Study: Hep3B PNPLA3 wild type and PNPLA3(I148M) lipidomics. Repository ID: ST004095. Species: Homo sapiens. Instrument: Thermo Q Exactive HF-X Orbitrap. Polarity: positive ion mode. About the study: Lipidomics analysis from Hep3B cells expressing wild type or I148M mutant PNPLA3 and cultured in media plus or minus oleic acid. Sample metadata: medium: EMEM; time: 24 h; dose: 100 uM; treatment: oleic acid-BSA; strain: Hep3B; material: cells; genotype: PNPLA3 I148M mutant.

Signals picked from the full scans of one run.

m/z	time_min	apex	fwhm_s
640.5626	14.14	7.6e5	6
369.3512	14.14	6.7e5	11
717.5421	14.15	1.9e6	7
733.5162	14.15	1.1e6	7
868.5814	14.15	6.3e5	7
792.5505	14.18	3.5e6	6
629.5498	14.18	3.0e6	6
686.5729	14.18	2.9e6	11
692.5292	14.18	1.2e6	12
633.5805	14.18	1.0e6	5
910.6346	14.18	8.9e5	6
866.2010	14.18	6.3e5	7
772.6200	14.20	3.9e6	30
888.6464	14.20	2.7e6	11
890.6619	14.20	2.7e6	12
1120.7699	14.20	1.3e6	7
1353.8605	14.20	1.1e6	5
732.5897	14.20	1.1e6	14
860.6136	14.20	9.4e5	14
796.6204	14.21	6.9e6	12
807.6341	14.21	3.0e6	9
636.5552	14.21	2.6e6	12
614.5477	14.21	1.7e6	6
758.6051	14.21	1.2e6	30
688.5204	14.21	8.2e5	46
852.6472	14.21	6.7e5	5
452.3941	14.21	6.2e5	34
438.3785	14.23	8.1e5	66
848.6115	14.24	2.6e6	15
574.5553	14.24	2.4e6	7
592.5659	14.24	2.3e6	7
811.0999	14.24	1.0e6	9
1558.1748	14.24	1.0e6	9
1429.1196	14.24	7.9e5	9
733.5930	14.24	6.6e5	11
832.6555	14.26	2.3e6	9
872.6140	14.26	6.4e5	6
826.5719	14.27	6.2e6	9
788.7001	14.27	6.2e6	27
822.6364	14.27	3.5e6	12
878.5851	14.27	1.7e6	10
946.5711	14.27	1.1e6	12
862.6292	14.27	1.0e6	12
1205.4031	14.27	6.8e5	5
746.6501	14.27	6.1e5	5
605.5831	14.29	3.3e6	7
610.5397	14.29	2.8e6	7
1398.1496	14.29	2.5e6	6
781.6203	14.29	1.8e6	8
637.5582	14.29	1.7e6	12
789.0249	14.29	1.3e6	10
872.5657	14.29	1.0e6	6
626.5132	14.29	9.5e5	6
799.6039	14.30	1.2e6	6
788.4336	14.30	8.5e5	7
1198.0879	14.30	6.2e5	5
1576.2246	14.32	6.0e6	17
789.5325	14.32	2.4e6	8
570.5470	14.32	1.6e6	7
299.2578	14.32	1.0e6	8
1456.1370	14.32	1.0e6	5
1425.1625	14.32	9.9e5	3
800.5542	14.32	7.6e5	6
662.5713	14.33	6.4e6	6
785.5900	14.33	4.4e6	9
820.5840	14.33	4.2e6	6
790.6577	14.33	1.5e6	24
667.5266	14.33	1.4e6	6
1611.2107	14.33	1.1e6	5
790.7065	14.33	9.8e5	7
788.2214	14.33	9.6e5	11
1598.2038	14.33	8.4e5	9
813.1166	14.33	8.1e5	7
598.5408	14.33	7.9e5	6
1637.2220	14.33	7.5e5	4
824.6450	14.33	7.4e5	7
363.2888	14.33	7.2e5	8
681.5808	14.33	7.0e5	4
468.3894	14.33	5.6e5	6
833.6508	14.35	4.4e6	31
1550.2061	14.35	2.1e6	11
579.5344	14.36	1.6e6	6
783.1701	14.36	1.5e6	18
756.6345	14.36	1.4e6	5
1579.2303	14.36	1.4e6	13
742.5350	14.36	6.0e5	6
1602.2408	14.38	5.7e6	12
852.5880	14.38	2.5e6	26
1628.2550	14.38	2.1e6	11
822.4856	14.38	1.4e6	11
808.8665	14.38	1.3e6	12
788.4800	14.38	1.2e6	8
1589.2194	14.38	1.2e6	6
766.3439	14.38	1.1e6	6
794.5666	14.39	5.9e6	8
762.6809	14.39	1.6e6	9
811.7051	14.39	1.4e6	10
1582.1728	14.39	1.2e6	15
203.6595	14.39	9.1e5	18
1609.1919	14.39	7.9e5	12
302.7933	14.39	6.6e5	25
1586.2088	14.41	5.1e6	8
814.7199	14.41	5.0e6	15
1417.1160	14.41	6.7e5	5
814.7017	14.42	5.7e6	11
1544.1631	14.42	4.4e6	6
789.6850	14.42	3.5e6	24
788.7502	14.42	1.6e6	13
814.7452	14.42	1.5e6	13
814.7721	14.42	1.3e6	5
778.9006	14.42	1.3e6	6
203.6540	14.42	1.1e6	16
768.7927	14.42	8.5e5	7
203.9053	14.42	7.7e5	10
821.6235	14.42	7.1e5	4
200.3645	14.42	5.7e5	20
782.1795	14.43	2.9e6	15
795.1308	14.43	2.9e6	15
807.8741	14.43	2.9e6	11
821.4703	14.43	2.6e6	12
214.3820	14.43	2.2e6	13
1537.1857	14.43	1.6e6	11
796.1468	14.43	1.5e6	18
624.5547	14.43	1.1e6	9
1510.1665	14.43	9.3e5	13
756.4807	14.43	9.0e5	12
789.0140	14.43	8.1e5	10
815.0473	14.43	7.4e5	6
1518.1462	14.45	8.6e6	6
214.3848	14.45	2.0e6	18
759.6752	14.45	7.6e5	7
814.1959	14.45	7.5e5	6
1583.1718	14.47	1.4e6	16
753.5814	14.47	9.6e5	4
808.6661	14.48	2.3e6	6
819.5942	14.48	2.0e6	30
1508.1598	14.48	1.9e6	10
752.5690	14.48	1.7e6	8
830.5203	14.48	9.5e5	11
741.6323	14.48	6.8e5	5
744.5878	14.48	5.9e5	20
740.6397	14.49	1.5e6	9
659.5964	14.49	1.4e6	11
1556.1577	14.49	1.4e6	9
1514.1145	14.49	1.2e6	7
1591.1674	14.49	8.6e5	4
784.5196	14.49	6.1e5	7
788.6813	14.51	7.7e6	17
746.6303	14.51	3.9e6	10
746.6466	14.51	3.0e6	9
778.5742	14.51	1.2e6	8
1594.1780	14.51	8.0e5	14
302.7886	14.51	7.6e5	23
1337.8658	14.52	7.9e6	6
1354.8918	14.52	4.4e6	7
1568.1619	14.52	1.5e6	9
1610.2031	14.52	9.4e5	9
1359.8474	14.54	3.2e6	6
800.1070	14.54	9.4e5	13
681.5802	14.54	8.5e5	6
784.5834	14.55	7.4e6	25
826.6288	14.55	1.0e6	22
859.6708	14.55	7.7e5	17
601.4713	14.55	5.9e5	39
1150.7817	14.57	5.0e6	6
753.6119	14.57	1.1e6	39
824.1064	14.57	7.7e5	13
835.6571	14.57	5.6e5	9
813.1146	14.58	1.0e6	8
892.6046	14.58	8.3e5	9
838.2329	14.58	7.8e5	7
828.5739	14.58	7.6e5	14
811.0998	14.58	7.5e5	12
1172.7635	14.58	6.6e5	5
736.5753	14.58	6.3e5	22
890.6620	14.60	8.6e5	23
904.6003	14.60	8.3e5	14
848.6155	14.61	5.3e6	7
781.6191	14.61	1.5e6	10
878.5855	14.61	9.8e5	17
1217.9098	14.61	7.0e5	12
872.5665	14.61	6.9e5	11
659.5128	14.61	6.6e5	32
854.5902	14.61	5.5e5	14
820.5904	14.63	1.2e6	16
837.2369	14.63	9.8e5	11
859.2505	14.63	6.9e5	12
832.6541	14.64	2.0e6	21
809.5869	14.64	8.7e5	39
565.5661	14.66	6.0e6	21
818.5905	14.66	3.7e6	29
879.5882	14.66	6.7e5	16
891.6650	14.66	6.5e5	16
860.2513	14.66	6.1e5	11
230.1236	14.66	6.0e5	40
858.6679	14.67	1.3e6	30
766.5726	14.67	6.8e5	9
662.5712	14.69	2.4e6	10
782.6521	14.69	1.1e6	7
946.5713	14.69	7.9e5	15
683.5004	14.69	7.4e5	12
801.6164	14.69	7.3e5	18
645.4966	14.69	6.2e5	4
790.5581	14.72	1.1e6	36
655.5646	14.72	9.3e5	7
744.5538	14.72	8.0e5	56
1120.7697	14.72	7.6e5	5
807.6347	14.73	3.1e6	13
782.5664	14.73	2.0e6	33
667.5269	14.73	1.6e6	12
1481.1508	14.73	9.5e5	9
339.2890	14.73	6.5e5	11
688.5867	14.75	7.8e6	6
1311.8503	14.75	3.1e6	6
712.5865	14.75	2.0e6	6
839.6331	14.75	1.8e6	25
1328.8764	14.75	1.7e6	6
1333.8320	14.75	1.4e6	6
671.5605	14.75	1.3e6	7
814.5613	14.75	7.9e5	9
758.2215	14.75	5.5e5	73
693.5423	14.76	3.9e6	7
709.5166	14.76	2.0e6	7
717.5422	14.76	1.0e6	5
718.5412	14.76	7.7e5	7
571.4607	14.78	7.6e5	240
1251.8295	14.78	6.7e5	6
227.0701	14.81	1.5e6	125
988.7296	14.81	1.2e6	10
862.6282	14.81	9.2e5	24
1027.9123	14.84	1.1e6	25
271.1513	14.84	7.1e5	26
745.6558	14.85	4.0e6	25
686.5728	14.85	3.9e6	6
691.5269	14.85	3.0e6	7
707.4988	14.85	1.6e6	7
341.3050	14.85	7.5e5	5
734.6053	14.90	9.6e5	25
760.6453	14.90	7.8e5	6
214.3844	14.90	5.5e5	16
723.6013	14.91	4.3e6	25
1175.8143	14.91	9.0e5	6
1028.9167	14.91	7.9e5	24
780.5899	14.91	7.7e5	8
725.6870	14.91	6.9e5	28
654.5797	14.91	6.2e5	7
630.6180	14.93	1.9e6	7
1116.7763	14.93	1.8e6	6
1005.8558	14.93	1.3e6	24
777.6195	14.93	1.2e6	19
760.6189	14.93	8.1e5	20
648.6272	14.93	6.7e5	5
1151.8136	14.94	7.1e6	7
1156.7690	14.94	5.7e6	7
632.5975	14.94	5.6e5	14
693.5427	14.96	7.1e6	6
671.5607	14.96	1.8e6	7
707.6049	14.96	1.7e6	27
972.7343	14.96	6.8e5	5
761.6507	14.97	2.9e6	18
709.5167	14.97	2.6e6	6
729.6606	14.97	1.9e6	25
831.6943	14.97	1.5e6	15
725.6079	14.97	6.1e5	13
747.6655	14.99	5.5e5	18
415.3201	15.00	1.2e6	9
1416.1270	15.00	7.6e5	5
796.6655	15.00	7.4e5	8
735.5323	15.02	5.5e6	6
697.5763	15.02	3.1e6	6
741.6135	15.02	2.2e6	5
828.6916	15.02	1.2e6	7
1484.9186	15.03	1.1e6	8
631.5655	15.03	6.6e5	8
822.6358	15.05	2.6e6	17
821.6506	15.05	1.3e6	12
1314.0803	15.05	1.2e6	4
794.5671	15.05	9.2e5	8
352.2454	15.08	6.9e5	26
1337.8660	15.09	2.0e6	6
823.6396	15.09	1.4e6	15
1354.8930	15.09	1.4e6	6
764.6396	15.09	1.0e6	13
1186.0175	15.11	6.4e6	6
607.4696	15.11	1.5e6	6
1160.0014	15.11	1.1e6	5
848.6130	15.11	1.1e6	7
829.6811	15.11	9.0e5	6
824.6146	15.13	8.2e6	7
591.4953	15.13	5.2e6	6
1281.8402	15.13	3.6e6	6
586.5399	15.14	6.6e6	6
551.5029	15.14	4.8e6	5
1181.0620	15.14	3.1e6	5
1228.0067	15.14	1.6e6	7
679.4813	15.14	1.5e6	7
1150.7847	15.14	9.4e5	6
1090.7610	15.14	7.0e5	8
834.6040	15.14	6.3e5	6
595.5292	15.16	3.8e6	6
1125.7978	15.16	2.6e6	6
680.4809	15.16	1.8e6	16
1130.7526	15.16	1.3e6	7
1160.8028	15.16	7.4e5	7
902.8166	15.16	5.6e5	18
367.3204	15.17	1.2e6	7
604.6001	15.17	9.5e5	7
688.5866	15.18	4.8e6	7
1254.0239	15.18	1.3e6	5
703.6543	15.18	6.3e5	51
671.5600	15.18	6.0e5	6
584.4728	15.20	1.3e6	329
644.4941	15.20	1.0e6	279
681.4833	15.20	8.7e5	14
676.5874	15.20	8.2e5	9
391.2836	15.20	5.7e5	13
265.2524	15.22	2.8e6	7
633.8816	15.22	2.1e6	5
643.3152	15.22	1.9e6	5
658.5097	15.22	1.8e6	306
600.4677	15.22	1.3e6	311
247.2417	15.22	1.3e6	5
668.6169	15.22	1.2e6	46
214.3806	15.22	1.2e6	11
337.4691	15.22	1.1e6	5
341.1233	15.22	1.1e6	6
689.5209	15.22	9.6e5	7
672.5255	15.22	9.2e5	283
634.8724	15.22	9.1e5	6
644.3296	15.22	8.4e5	6
984.8774	15.23	6.3e6	167
663.4531	15.23	4.3e6	13
1280.0383	15.23	1.9e6	7
723.5101	15.23	8.9e5	15
384.3256	15.23	8.7e5	39
716.5519	15.23	6.8e5	177
705.4972	15.25	2.8e6	7
704.5575	15.25	1.7e6	7
482.4049	15.25	1.6e6	302
711.5145	15.25	1.4e6	9
850.6323	15.25	1.1e6	7
537.5351	15.25	1.0e6	64
700.6066	15.25	9.5e5	61
468.3894	15.25	7.6e5	291
756.5891	15.25	7.0e5	11
773.4849	15.25	6.3e5	7
1301.0185	15.25	6.2e5	6
638.6700	15.25	5.8e5	5
361.2735	15.26	3.4e6	6
1283.1106	15.26	3.1e6	5
269.2262	15.26	1.1e6	4
694.5979	15.26	1.1e6	10
954.7228	15.26	6.3e5	4
538.5383	15.26	6.2e5	15
798.6002	15.27	7.8e6	6
972.7343	15.27	5.6e6	6
287.2366	15.27	1.3e6	6
627.5317	15.27	1.3e6	7
630.6182	15.27	7.3e5	6
683.5009	15.29	7.0e6	5
1288.0651	15.29	5.0e6	5
803.6348	15.29	3.4e6	32
866.6628	15.29	1.7e6	34
825.6883	15.29	1.7e6	17
552.5713	15.29	1.6e6	4
807.6089	15.29	6.8e5	7
275.2773	15.29	6.1e5	48
730.5741	15.30	4.1e6	7
846.6376	15.30	2.8e6	20
826.6804	15.30	2.2e6	8
828.6472	15.30	1.9e6	22
836.6151	15.30	1.8e6	9
808.6656	15.30	9.1e5	5
1312.0641	15.30	8.1e5	4
311.2577	15.30	6.5e5	7
463.4480	15.30	6.3e5	6
688.5872	15.35	1.7e6	7
632.5974	15.35	5.6e5	6
693.5432	15.37	1.6e6	6
730.6602	15.37	1.1e6	21
867.6661	15.37	9.1e5	34
709.5178	15.37	7.5e5	6
892.6793	15.37	7.0e5	17
740.6184	15.37	6.1e5	6
1468.9259	15.38	5.6e5	6
745.6562	15.40	5.4e6	23
777.6192	15.40	1.2e6	20
271.1514	15.40	1.0e6	23
1485.9528	15.40	7.1e5	6
739.5712	15.40	5.5e5	24
773.6540	15.41	8.3e6	22
744.6481	15.41	8.3e5	6
749.6064	15.41	8.2e5	6
669.5428	15.46	3.9e6	9
664.5874	15.46	3.1e6	9
685.5175	15.46	1.2e6	9
707.4906	15.46	6.8e5	24
780.5901	15.47	7.8e6	7
1134.7873	15.47	2.9e6	7
946.7188	15.47	1.7e6	7
